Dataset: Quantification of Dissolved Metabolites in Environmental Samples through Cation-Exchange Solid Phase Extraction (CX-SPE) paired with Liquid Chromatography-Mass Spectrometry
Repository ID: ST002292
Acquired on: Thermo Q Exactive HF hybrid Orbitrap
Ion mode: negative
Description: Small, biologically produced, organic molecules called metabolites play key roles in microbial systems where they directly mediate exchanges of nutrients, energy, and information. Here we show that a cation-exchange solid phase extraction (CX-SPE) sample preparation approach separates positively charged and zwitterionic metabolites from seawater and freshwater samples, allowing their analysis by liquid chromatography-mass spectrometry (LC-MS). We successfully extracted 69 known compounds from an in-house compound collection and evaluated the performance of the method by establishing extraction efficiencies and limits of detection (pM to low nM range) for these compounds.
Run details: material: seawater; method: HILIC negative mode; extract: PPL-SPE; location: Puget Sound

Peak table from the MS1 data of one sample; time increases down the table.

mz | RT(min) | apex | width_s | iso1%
231.089 | 21.45 | 6.3e4 | 64 | -
112.985 | 21.45 | 6.0e4 | 156 | -
188.046 | 21.45 | 5.7e4 | 18 | -
209.068 | 21.45 | 5.3e4 | 63 | -
82.048 | 21.45 | 5.0e4 | 17 | -
106.016 | 21.45 | 4.8e4 | 15 | -
107.060 | 21.45 | 4.7e4 | 69 | -
124.059 | 21.45 | 4.6e4 | 45 | -
231.100 | 21.45 | 4.6e4 | 14 | -
170.072 | 21.45 | 4.5e4 | 32 | -
64.005 | 21.45 | 4.5e4 | 22 | -
165.066 | 21.45 | 4.3e4 | 48 | -
212.135 | 21.45 | 4.3e4 | 16 | -
110.071 | 21.45 | 3.9e4 | 6 | -
129.045 | 21.45 | 3.6e4 | 6 | -
120.971 | 21.47 | 6.8e4 | 51 | -
416.843 | 21.47 | 4.8e4 | 16 | -
128.046 | 21.47 | 4.6e4 | 43 | -
101.023 | 21.49 | 1.2e5 | 221 | -
156.943 | 21.49 | 6.7e4 | 57 | -
212.131 | 21.49 | 5.1e4 | 18 | -
227.445 | 21.49 | 4.4e4 | 19 | -
61.017 | 21.50 | 2.5e5 | 8 | -
132.867 | 21.50 | 7.4e4 | 82 | -
